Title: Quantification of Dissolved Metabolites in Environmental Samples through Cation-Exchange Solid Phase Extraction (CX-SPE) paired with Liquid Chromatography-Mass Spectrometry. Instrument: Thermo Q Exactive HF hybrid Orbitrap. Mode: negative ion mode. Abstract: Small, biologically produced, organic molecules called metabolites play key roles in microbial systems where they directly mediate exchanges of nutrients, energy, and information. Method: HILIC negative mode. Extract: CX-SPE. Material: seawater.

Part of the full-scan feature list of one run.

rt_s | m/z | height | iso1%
409 | 188.004 | 9.3e4 | -
409 | 174.067 | 6.1e4 | -
409 | 109.051 | 5.2e4 | -
409 | 151.062 | 5.0e4 | -
409 | 115.029 | 4.5e4 | -
409 | 227.104 | 4.3e4 | -
409 | 243.100 | 4.0e4 | -
410 | 61.115 | 1.6e5 | -
410 | 101.035 | 4.7e4 | -
410 | 100.960 | 4.5e4 | -
411 | 123.067 | 7.6e4 | -
411 | 215.897 | 6.7e4 | -
412 | 108.056 | 1.3e5 | -
412 | 134.071 | 1.1e5 | -
412 | 131.009 | 6.0e4 | -
412 | 152.071 | 5.2e4 | -
412 | 104.024 | 5.0e4 | -
412 | 228.070 | 4.4e4 | -
413 | 61.115 | 1.4e5 | -
413 | 107.060 | 7.0e4 | -
413 | 207.050 | 5.0e4 | -
413 | 199.062 | 4.1e4 | -
413 | 88.003 | 3.9e4 | -
413 | 122.024 | 3.6e4 | -
414 | 110.043 | 5.2e4 | -
414 | 183.495 | 4.2e4 | -
414 | 419.187 | 4.2e4 | -
415 | 161.045 | 2.2e5 | -
415 | 215.129 | 8.2e4 | -
415 | 217.895 | 7.3e4 | -
415 | 130.086 | 6.5e4 | -
415 | 191.009 | 5.9e4 | -
415 | 87.019 | 4.6e4 | -
415 | 124.001 | 4.2e4 | -
416 | 208.043 | 4.1e4 | -
419 | 197.999 | 2.0e5 | -
419 | 184.001 | 4.3e4 | -
419 | 185.154 | 4.8e4 | -
420 | 122.975 | 2.2e5 | -
420 | 141.000 | 1.3e5 | -
420 | 212.019 | 6.9e4 | -
420 | 94.963 | 4.7e4 | -
422 | 393.010 | 4.1e4 | -
423 | 78.973 | 4.6e4 | -
424 | 61.002 | 2.0e5 | -
424 | 61.027 | 5.6e4 | -
424 | 88.987 | 4.3e4 | -
425 | 61.998 | 8.0e4 | -
425 | 221.155 | 4.5e4 | -
426 | 163.062 | 2.3e5 | -
426 | 122.035 | 1.7e5 | -
426 | 93.008 | 1.5e5 | -
426 | 177.078 | 1.1e5 | -
426 | 108.019 | 1.1e5 | -
426 | 146.035 | 5.4e4 | -
426 | 228.089 | 5.3e4 | -
426 | 204.088 | 4.5e4 | -
426 | 94.040 | 4.2e4 | -
426 | 203.093 | 3.8e4 | -
426 | 191.093 | 3.8e4 | -
427 | 70.029 | 6.4e4 | -
427 | 471.943 | 4.5e4 | -
427 | 61.005 | 4.2e4 | -
428 | 79.956 | 2.2e5 | -
428 | 167.053 | 1.5e5 | -
428 | 171.947 | 9.7e4 | -
428 | 227.121 | 5.4e4 | -
428 | 173.944 | 4.5e4 | -
429 | 355.098 | 1.4e5 | -
429 | 503.207 | 4.1e4 | -
430 | 216.089 | 5.9e4 | -
431 | 157.086 | 4.3e4 | -
433 | 194.994 | 5.6e4 | -
434 | 560.877 | 4.6e4 | -
434 | 94.962 | 4.6e4 | -
434 | 203.489 | 4.5e4 | -
435 | 214.018 | 2.6e5 | 17
436 | 167.053 | 1.4e5 | -
436 | 124.990 | 4.2e4 | -
436 | 208.042 | 3.9e4 | -
436 | 152.071 | 3.7e4 | -
437 | 79.956 | 2.2e5 | -
437 | 190.002 | 4.6e4 | -
437 | 95.984 | 4.9e4 | -
438 | 107.043 | 2.2e5 | -
438 | 198.078 | 1.1e5 | -
438 | 133.040 | 5.8e4 | -
438 | 191.056 | 4.7e4 | -
438 | 191.093 | 4.6e4 | -
438 | 204.088 | 3.8e4 | -
439 | 121.051 | 3.0e5 | -
439 | 163.062 | 2.6e5 | -
439 | 130.040 | 2.4e5 | -
439 | 123.055 | 2.3e5 | -
439 | 118.040 | 2.0e5 | -
439 | 131.035 | 1.9e5 | -
439 | 95.024 | 1.6e5 | -
439 | 147.067 | 1.5e5 | -
439 | 186.078 | 1.4e5 | -
439 | 108.056 | 1.2e5 | -
439 | 121.040 | 1.1e5 | -
439 | 90.009 | 9.9e4 | -
439 | 93.008 | 9.9e4 | -
439 | 135.067 | 9.8e4 | -
439 | 116.024 | 8.7e4 | -
439 | 84.019 | 6.6e4 | -
439 | 133.059 | 5.2e4 | -
439 | 119.024 | 5.0e4 | -
439 | 160.062 | 4.9e4 | -
439 | 164.082 | 4.5e4 | -
439 | 164.046 | 4.3e4 | -
439 | 188.093 | 4.3e4 | -
439 | 140.046 | 3.9e4 | -
439 | 95.060 | 3.7e4 | -
440 | 128.034 | 2.9e5 | -
440 | 131.083 | 2.1e5 | -
440 | 207.050 | 4.3e4 | -
440 | 149.060 | 3.9e4 | -
442 | 133.051 | 1.9e5 | -
442 | 69.008 | 7.7e4 | -
442 | 76.987 | 7.1e4 | -
442 | 123.067 | 6.4e4 | -
442 | 160.051 | 6.0e4 | -
442 | 139.050 | 5.7e4 | -
442 | 115.033 | 5.5e4 | -
442 | 104.024 | 4.7e4 | -
442 | 109.051 | 4.3e4 | -
443 | 103.039 | 1.5e5 | -
443 | 212.016 | 6.1e4 | -
444 | 191.997 | 1.0e5 | -
444 | 193.050 | 7.7e4 | -
444 | 98.035 | 4.0e4 | -
445 | 78.966 | 2.1e5 | -
445 | 99.019 | 1.4e5 | -
445 | 144.066 | 8.9e4 | -
445 | 378.146 | 6.3e4 | -
445 | 379.138 | 4.1e4 | -
445 | 257.240 | 4.0e4 | -
446 | 184.109 | 8.8e4 | -
446 | 61.027 | 6.2e4 | -
446 | 144.029 | 4.5e4 | -
447 | 61.017 | 6.5e4 | -
447 | 395.091 | 3.6e4 | -
448 | 227.115 | 6.4e4 | -
449 | 198.954 | 3.7e4 | -
449 | 79.956 | 2.3e5 | -
449 | 419.187 | 4.0e4 | -
449 | 257.090 | 3.7e4 | -
450 | 421.170 | 5.0e4 | -
450 | 137.024 | 4.5e4 | -
450 | 130.050 | 4.4e4 | -
451 | 167.053 | 1.4e5 | -
451 | 125.899 | 9.3e4 | -
451 | 212.133 | 6.7e4 | -
451 | 152.986 | 4.5e4 | -
452 | 123.970 | 4.8e4 | -
452 | 88.987 | 3.8e4 | -
455 | 122.035 | 1.8e5 | -
455 | 227.113 | 5.3e4 | -
455 | 123.019 | 3.7e4 | -
456 | 178.996 | 7.7e4 | -
457 | 560.877 | 4.2e4 | -
458 | 200.173 | 4.0e4 | -
458 | 258.922 | 3.9e4 | -
459 | 184.001 | 5.9e4 | -
460 | 188.093 | 4.2e4 | -
461 | 194.973 | 6.1e4 | -
461 | 183.067 | 5.9e4 | -
462 | 61.027 | 6.7e4 | -
462 | 116.071 | 3.8e4 | -
464 | 167.053 | 1.5e5 | -
464 | 100.052 | 7.8e4 | -
464 | 134.071 | 7.6e4 | -
464 | 215.010 | 4.7e4 | -
464 | 193.050 | 4.2e4 | -
464 | 310.130 | 5.8e4 | -
465 | 122.035 | 1.1e5 | -
465 | 184.085 | 5.0e4 | -
465 | 164.046 | 4.3e4 | -
465 | 229.072 | 3.8e4 | -
466 | 122.085 | 4.8e4 | -
468 | 207.050 | 4.5e4 | -
468 | 157.086 | 4.4e4 | -
468 | 152.071 | 3.8e4 | -
470 | 160.062 | 4.4e4 | -
470 | 134.046 | 3.6e4 | -
471 | 61.001 | 1.9e5 | -
471 | 185.082 | 7.7e4 | -
471 | 89.013 | 7.0e4 | -
472 | 116.959 | 7.0e4 | -
472 | 237.090 | 5.3e4 | -
472 | 94.962 | 4.7e4 | -
472 | 156.056 | 4.7e4 | -
472 | 162.030 | 3.7e4 | -
473 | 379.139 | 3.8e4 | -
474 | 82.960 | 3.8e4 | -
475 | 61.115 | 1.9e5 | -
475 | 93.033 | 1.8e5 | -
475 | 212.878 | 5.9e4 | -
476 | 136.051 | 1.9e5 | -
